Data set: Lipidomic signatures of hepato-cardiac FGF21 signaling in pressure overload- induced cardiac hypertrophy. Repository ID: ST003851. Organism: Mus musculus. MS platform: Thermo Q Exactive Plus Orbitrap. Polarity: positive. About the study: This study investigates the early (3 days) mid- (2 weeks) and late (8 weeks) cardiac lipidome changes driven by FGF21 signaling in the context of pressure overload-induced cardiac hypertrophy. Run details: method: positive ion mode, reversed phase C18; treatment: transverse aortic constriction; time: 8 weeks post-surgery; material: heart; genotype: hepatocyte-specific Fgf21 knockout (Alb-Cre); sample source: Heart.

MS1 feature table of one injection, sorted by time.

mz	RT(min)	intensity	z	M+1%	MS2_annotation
229.1548	0.54	1.8e7	-	-
243.1834	0.54	5.1e6	-	-
162.1127	0.54	4.4e6	-	-	C7H16NO3+
202.1804	0.54	3.1e6	-	-
235.1918	0.60	2.2e6	-	-
204.1708	0.60	1.2e6	-	-
346.3104	0.76	6.3e6	-	-
304.2998	0.82	9.9e6	-	-
510.2833	0.94	8.3e6	-	-
625.3828	0.94	1.7e6	-	-
398.3268	0.98	6.4e6	-	-	C23H44NO4+
355.2843	0.98	1.4e6	-	-
332.3311	1.01	4.9e7	1	24
520.3404	1.01	3.6e7	-	-	LPC 18:2, C26H50NO7P [M+H]+
466.2932	1.14	4.6e7	1	24	LPE 17:1, C22H44NO7P [M+H]+
360.3625	1.20	8.1e6	1	29	C25H46N+
496.3399	1.23	1.9e8	1	27
400.3424	1.23	1.8e7	-	-	CAR 16:0, C23H46NO4 [M]+
518.3223	1.23	3.1e6	-	-	LPC 16:0, C24H50NO7P [M+Na]+
184.0736	1.23	1.6e6	-	-
522.3562	1.26	1.0e7	1	31	LPC 18:1, C26H52NO7P [M+H]+
235.1917	1.26	1.8e6	-	-
426.3580	1.30	1.4e7	-	-	CAR 18:1, C25H47NO4 [M+H]+
360.3625	1.36	1.7e7	1	27	C25H46N+
510.3561	1.43	7.4e6	1	22
235.1917	1.43	2.1e6	-	-
524.3712	1.71	1.1e8	1	28
546.3536	1.71	3.0e6	-	-
482.3245	1.80	5.7e6	-	-
235.1917	1.80	2.0e6	-	-
264.2182	1.93	1.7e6	-	-
538.3876	2.02	2.2e6	-	-	LPC 19:0, C27H56NO7P [M+H]+
235.1918	2.12	2.0e6	-	-
177.1237	2.24	1.3e6	-	-
552.4029	2.46	2.5e6	-	-	LPC 20:0, C28H58NO7P [M+H]+
264.2181	2.53	1.6e6	-	-
186.1239	2.78	4.3e6	-	-
206.1541	2.78	2.9e6	-	-
264.2181	2.78	2.7e6	-	-
235.1918	2.78	2.5e6	-	-
